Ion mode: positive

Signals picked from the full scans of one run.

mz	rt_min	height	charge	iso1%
143.958	10.43	1.8e1	-	-
113.016	10.43	1.4e1	-	-
130.967	10.44	4.1e1	-	-
478.272	10.44	1.2e1	-	-
112.960	10.44	1.1e1	-	-
154.989	10.45	1.3e1	-	-
130.011	10.46	1.6e1	-	-
101.068	10.47	1.2e1	-	-
139.986	10.48	2.8e1	-	-
113.012	10.48	1.5e1	-	-
469.131	10.48	8.1e0	-	-
158.003	10.49	2.8e1	-	-
111.517	10.49	2.3e1	-	-
114.972	10.49	9.1e0	-	-
112.513	10.50	1.1e1	-	-
144.986	10.51	7.2e0	-	-
492.272	10.52	3.9e1	-	-
617.232	10.52	1.5e1	-	-
102.090	10.52	7.1e0	-	-
460.255	10.54	1.5e1	-	-
110.019	10.55	3.5e1	-	-
367.639	10.55	1.5e1	-	-
111.981	10.56	1.7e1	-	-
101.074	10.57	9.1e0	-	-
186.961	10.58	3.8e1	-	-
366.639	10.58	1.1e1	-	-
144.984	10.58	9.6e0	-	-
142.989	10.58	7.1e0	-	-
115.967	10.59	2.6e1	-	-
241.880	10.60	1.6e1	-	-
145.957	10.60	8.1e0	-	-
705.317	10.61	4.1e1	-	-
701.331	10.61	3.1e1	-	-
704.312	10.61	3.0e1	-	-
366.150	10.61	2.2e1	-	-
715.308	10.61	1.3e1	-	-
516.313	10.61	1.1e1	-	-
128.955	10.62	3.3e1	-	-
368.143	10.62	3.1e1	-	-
729.283	10.62	1.3e1	-	-
497.301	10.63	4.0e1	-	-
571.251	10.63	1.0e1	-	-
153.976	10.63	9.0e0	-	-
154.966	10.63	7.3e0	-	-
113.016	10.64	1.0e1	-	-
596.289	10.64	8.4e0	-	-
468.309	10.65	1.6e1	-	-
140.999	10.65	1.3e1	-	-
595.296	10.66	2.3e1	-	-
112.962	10.66	1.3e1	-	-
158.004	10.67	2.6e1	-	-
117.962	10.67	1.2e1	-	-
112.511	10.68	9.1e0	-	-
102.010	10.69	9.1e0	-	-
186.961	10.70	3.6e1	-	-
111.520	10.70	2.2e1	-	-
112.517	10.70	1.4e1	-	-
111.980	10.71	1.5e1	-	-
141.959	10.73	3.8e1	-	-
275.198	10.73	1.3e1	-	-
165.987	10.74	1.1e1	-	-
286.627	10.75	9.1e0	-	-
130.968	10.76	3.4e1	-	-
139.987	10.76	3.4e1	-	-
130.963	10.76	2.8e1	-	-
492.275	10.76	2.7e1	-	-
141.962	10.77	5.4e1	-	-
184.985	10.77	1.9e1	-	-
113.017	10.80	1.5e1	-	-
117.963	10.80	1.1e1	-	-
186.953	10.81	2.4e1	-	-
128.949	10.82	3.2e1	-	-
159.961	10.82	8.1e0	-	-
110.016	10.84	3.2e1	-	-
115.965	10.84	2.8e1	-	-
141.961	10.86	5.0e1	-	-
102.093	10.86	7.1e0	-	-
112.963	10.87	1.2e1	-	-
143.965	10.87	2.0e1	-	-
182.982	10.88	1.7e1	-	-
101.508	10.88	9.7e0	-	-
128.950	10.90	3.1e1	-	-
154.993	10.90	2.2e1	-	-
130.008	10.90	1.6e1	-	-
140.993	10.90	1.6e1	-	-
165.985	10.90	1.2e1	-	-
159.970	10.90	1.0e1	-	-
111.518	10.91	2.6e1	-	-
102.015	10.91	7.4e0	-	-
143.959	10.93	2.0e1	-	-
117.956	10.94	1.4e1	-	-
113.016	10.97	1.6e1	-	-
171.989	10.97	9.5e0	-	-
145.946	10.98	1.4e1	-	-
130.966	10.98	2.8e1	-	-
279.218	10.98	1.7e1	-	-
117.963	10.98	1.1e1	-	-
158.005	10.99	2.3e1	-	-
128.951	11.01	4.1e1	-	-
351.141	11.02	3.1e1	-	-
111.521	11.02	2.6e1	-	-
111.979	11.02	2.2e1	-	-
233.150	11.03	1.3e1	-	-
144.984	11.03	9.1e0	-	-
186.957	11.03	3.5e1	-	-
145.950	11.05	1.5e1	-	-
130.967	11.06	2.6e1	-	-
126.961	11.06	8.3e0	-	-
428.888	11.06	8.1e0	-	-
110.017	11.07	3.7e1	-	-
153.984	11.08	8.1e0	-	-
112.517	11.10	1.5e1	-	-
368.149	11.11	1.1e1	-	-
100.011	11.11	9.1e0	-	-
100.508	11.12	3.6e1	-	-
130.008	11.13	1.8e1	-	-
101.072	11.13	1.2e1	-	-
112.091	11.13	8.1e0	-	-
159.964	11.14	1.3e1	-	-
184.986	11.15	2.2e1	-	-
128.950	11.15	3.4e1	-	-
101.505	11.16	8.1e0	-	-
527.232	11.17	3.7e1	-	-
469.232	11.17	3.4e1	-	-
561.173	11.17	2.1e1	-	-
563.169	11.17	1.3e1	-	-
469.118	11.17	1.3e1	-	-
139.986	11.18	3.3e1	-	-
506.255	11.18	2.4e1	-	-
1009.489	11.18	1.6e1	-	-
281.086	11.18	9.0e0	-	-
488.254	11.19	1.8e1	-	-
241.889	11.19	1.7e1	-	-
529.218	11.19	1.1e1	-	-
158.000	11.20	2.7e1	-	-
101.507	11.21	7.1e0	-	-
144.985	11.22	7.6e0	-	-
143.962	11.23	1.8e1	-	-
337.274	11.24	5.7e1	-	-
186.962	11.25	3.1e1	-	-
165.986	11.25	8.1e0	-	-
115.965	11.26	2.2e1	-	-
1014.798	11.27	1.2e1	-	-
622.251	11.28	1.1e1	-	-
1352.699	11.28	7.1e0	-	-
143.957	11.29	1.9e1	-	-
223.987	11.29	9.5e0	-	-
412.206	11.30	3.9e1	-	-
128.952	11.30	3.3e1	-	-
278.621	11.30	1.4e1	-	-
145.950	11.30	8.3e0	-	-
139.991	11.31	3.3e1	-	-
240.102	11.31	3.3e1	-	-
288.626	11.31	2.2e1	2	59
547.294	11.31	1.5e1	-	-
156.988	11.31	1.0e1	-	-
141.961	11.31	5.6e1	-	-
452.238	11.31	4.5e1	-	-
186.954	11.32	3.2e1	-	-
596.304	11.32	2.4e1	-	-
632.190	11.33	4.3e1	-	-
582.275	11.33	1.0e1	-	-
561.264	11.34	3.9e1	-	-
634.190	11.34	1.7e1	-	-
144.985	11.34	8.1e0	-	-
601.247	11.35	2.3e1	-	-
636.201	11.35	2.1e1	-	-
149.017	11.35	9.1e0	-	-
158.005	11.36	1.7e1	-	-
546.327	11.36	1.1e1	-	-
497.309	11.36	5.0e1	1	45
537.305	11.36	4.4e1	-	-
406.178	11.36	1.2e1	-	-
159.964	11.36	1.2e1	-	-
100.011	11.36	1.0e1	-	-
533.324	11.36	8.1e0	-	-
537.294	11.37	4.5e1	-	-
355.285	11.37	1.6e1	-	-
497.304	11.38	5.4e1	1	41
532.342	11.38	2.8e1	-	-
544.267	11.38	8.1e0	-	-
568.225	11.40	1.8e1	-	-
701.366	11.40	8.1e0	-	-
143.962	11.41	2.2e1	-	-
337.274	11.42	2.5e1	-	-
115.963	11.42	2.3e1	-	-
101.068	11.42	1.3e1	-	-
111.982	11.42	1.1e1	-	-
336.274	11.44	1.7e1	-	-
154.994	11.45	1.4e1	-	-
130.006	11.45	1.0e1	-	-
113.015	11.46	2.2e1	-	-
529.238	11.46	1.1e1	-	-
117.960	11.47	8.1e0	-	-
223.995	11.47	9.4e0	-	-
100.009	11.48	1.0e1	-	-
143.955	11.50	1.7e1	-	-
471.256	11.50	1.3e1	-	-
558.160	11.51	2.3e1	-	-
529.253	11.53	2.5e1	-	-
561.177	11.53	2.3e1	-	-
559.172	11.53	2.2e1	-	-
469.116	11.53	1.4e1	-	-
169.974	11.53	9.1e0	-	-
336.260	11.54	3.7e1	-	-
288.630	11.54	2.2e1	-	-
523.354	11.54	2.2e1	-	-
452.242	11.55	4.5e1	-	-
507.264	11.55	4.3e1	-	-
184.985	11.55	3.0e1	-	-
115.965	11.55	2.3e1	-	-
141.958	11.56	3.4e1	-	-
112.520	11.56	1.8e1	-	-
111.520	11.57	2.7e1	-	-
369.090	11.57	7.2e0	-	-
580.284	11.58	1.5e1	-	-
153.981	11.58	8.1e0	-	-
128.954	11.59	2.9e1	-	-
223.979	11.59	8.1e0	-	-
286.118	11.60	8.1e0	-	-
487.250	11.61	1.0e1	-	-
532.337	11.62	5.2e1	-	-
111.517	11.62	3.1e1	-	-
337.271	11.62	2.3e1	-	-
596.309	11.62	1.2e1	-	-
182.188	11.62	7.1e0	-	-
497.302	11.63	2.3e1	-	-
561.275	11.63	1.6e1	-	-
634.191	11.63	9.1e0	-	-
110.018	11.64	3.7e1	-	-
543.269	11.64	1.1e1	-	-
569.236	11.64	2.3e1	-	-
100.509	11.65	3.8e1	-	-
101.071	11.67	1.4e1	-	-
158.005	11.68	2.0e1	-	-
130.009	11.68	8.1e0	-	-
184.984	11.69	2.5e1	-	-
113.016	11.69	2.0e1	-	-
598.302	11.69	8.1e0	-	-
163.990	11.69	8.1e0	-	-
165.986	11.69	1.6e1	-	-
111.981	11.69	1.5e1	-	-
650.221	11.69	1.3e1	-	-
169.975	11.69	1.1e1	-	-
223.983	11.70	9.1e0	-	-
110.520	11.70	8.1e0	-	-
338.279	11.71	1.9e1	-	-
113.965	11.72	5.0e1	-	-
112.962	11.72	1.4e1	-	-
579.272	11.74	2.3e1	1	35
141.960	11.75	5.1e1	-	-
619.274	11.75	1.5e1	-	-
115.965	11.75	2.3e1	-	-
130.966	11.76	2.5e1	-	-
143.959	11.77	2.3e1	-	-
522.275	11.78	3.5e1	-	-
110.019	11.78	2.7e1	-	-
111.522	11.79	2.6e1	-	-
100.010	11.79	1.0e1	-	-
111.520	11.80	3.2e1	-	-
241.885	11.80	1.6e1	-	-
117.957	11.80	1.4e1	-	-
478.287	11.80	1.2e1	-	-
111.979	11.80	1.6e1	-	-
130.008	11.80	1.2e1	-	-
158.000	11.81	2.0e1	-	-
138.984	11.81	8.1e0	-	-
143.962	11.82	3.2e1	-	-
520.336	11.82	7.1e0	-	-
169.981	11.83	9.1e0	-	-
139.988	11.84	5.0e1	-	-
141.958	11.84	4.2e1	-	-
243.882	11.84	1.5e1	-	-
184.986	11.85	3.0e1	-	-
258.893	11.86	9.1e0	-	-
113.961	11.86	3.6e1	-	-
182.969	11.86	2.4e1	-	-
145.952	11.87	1.5e1	-	-
748.523	11.87	1.4e1	-	-
115.964	11.88	2.4e1	-	-
140.954	11.89	8.1e0	-	-
144.976	11.90	1.1e1	-	-
101.069	11.91	1.1e1	-	-
101.009	11.91	1.0e1	-	-
709.486	11.91	8.1e0	-	-
471.244	11.92	1.8e1	-	-
335.259	11.93	3.8e1	-	-
140.997	11.93	2.7e1	-	-
113.014	11.93	1.6e1	-	-
661.498	11.93	9.1e0	-	-
169.977	11.93	8.1e0	-	-
113.965	11.96	3.5e1	-	-
100.010	11.96	1.3e1	-	-
154.996	11.97	1.2e1	-	-
101.071	11.97	1.1e1	-	-
141.965	11.98	4.6e1	-	-
143.958	11.98	2.8e1	-	-
555.405	11.99	1.1e1	-	-
269.205	12.00	8.8e0	-	-
468.377	12.02	3.8e1	-	-
125.972	12.02	1.1e1	-	-
586.444	12.02	9.1e0	-	-
130.008	12.02	8.4e0	-	-
556.438	12.02	1.6e1	-	-
139.988	12.03	4.9e1	-	-
512.412	12.03	2.9e1	-	-
454.375	12.04	5.4e1	-	-
467.353	12.04	3.4e1	-	-
469.393	12.04	2.1e1	-	-
586.427	12.04	9.1e0	-	-
489.335	12.05	5.3e1	-	-
113.964	12.06	4.4e1	-	-
498.400	12.06	3.8e1	-	-
438.372	12.06	1.3e1	-	-
141.963	12.07	5.4e1	-	-
441.355	12.07	3.9e1	-	-
112.960	12.07	9.1e0	-	-
481.371	12.07	7.1e0	-	-
182.966	12.08	2.6e1	-	-
336.288	12.08	5.8e1	-	-
402.292	12.08	4.6e1	-	-
352.302	12.08	2.8e1	-	-
138.972	12.08	9.1e0	-	-
139.988	12.10	5.5e1	-	-
425.357	12.10	3.0e1	-	-
159.967	12.11	8.0e0	-	-
143.962	12.12	3.0e1	-	-
459.327	12.12	1.7e1	-	-
165.988	12.12	1.4e1	-	-
572.424	12.13	9.1e0	-	-
184.984	12.14	3.7e1	-	-
349.291	12.14	3.0e1	-	-
130.964	12.14	1.7e1	-	-
141.958	12.15	3.7e1	-	-
456.295	12.15	1.1e1	-	-
101.075	12.15	8.9e0	-	-
327.251	12.17	1.4e1	-	-
241.884	12.18	1.7e1	-	-
579.282	12.19	2.7e1	-	-
158.003	12.19	2.2e1	-	-
277.179	12.19	5.7e1	-	-
394.345	12.19	2.6e1	-	-
101.068	12.19	1.3e1	-	-
349.297	12.20	3.2e1	-	-
130.005	12.20	1.1e1	-	-
128.953	12.21	2.6e1	-	-
327.245	12.21	1.5e1	-	-
113.967	12.22	3.1e1	-	-
480.310	12.22	1.9e1	-	-
100.962	12.22	8.7e0	-	-
125.971	12.23	1.0e1	-	-
579.292	12.24	2.6e1	-	-
350.323	12.24	2.5e1	-	-
532.386	12.24	1.3e1	-	-
488.353	12.24	1.1e1	-	-
101.008	12.24	1.0e1	-	-
111.521	12.25	3.3e1	-	-
137.967	12.25	1.5e1	-	-
102.088	12.25	7.1e0	-	-
100.508	12.26	5.0e1	-	-
240.098	12.27	8.1e0	-	-
101.508	12.27	7.1e0	-	-
449.280	12.27	7.1e0	-	-
117.957	12.28	1.1e1	-	-
158.965	12.29	4.7e1	-	-
184.985	12.29	3.8e1	-	-
186.968	12.29	3.5e1	-	-
141.963	12.30	4.6e1	-	-
401.278	12.30	1.0e1	-	-
410.346	12.31	1.1e1	-	-
468.381	12.31	9.1e0	-	-
130.965	12.32	1.5e1	-	-
415.296	12.32	1.4e1	-	-
182.963	12.33	2.8e1	-	-
111.519	12.34	4.3e1	-	-
140.995	12.34	2.5e1	-	-
394.346	12.34	9.1e0	-	-
124.955	12.34	7.1e0	-	-
335.268	12.35	1.9e1	-	-
111.982	12.35	1.1e1	-	-
528.414	12.37	7.1e0	-	-
130.008	12.38	1.3e1	-	-
100.012	12.40	1.4e1	-	-
141.955	12.40	3.4e1	-	-
101.505	12.40	7.1e0	-	-
182.964	12.43	2.6e1	-	-
101.069	12.44	1.8e1	-	-
243.884	12.45	1.4e1	-	-
113.967	12.46	4.2e1	-	-
186.975	12.46	3.5e1	-	-
241.884	12.46	2.1e1	-	-
154.966	12.46	1.4e1	-	-
143.959	12.48	3.1e1	-	-
130.965	12.48	1.1e1	-	-
167.990	12.48	8.1e0	-	-
101.008	12.48	7.1e0	-	-
143.960	12.49	3.9e1	-	-
512.401	12.49	1.4e1	-	-
128.952	12.50	1.7e1	-	-
113.963	12.51	3.8e1	-	-
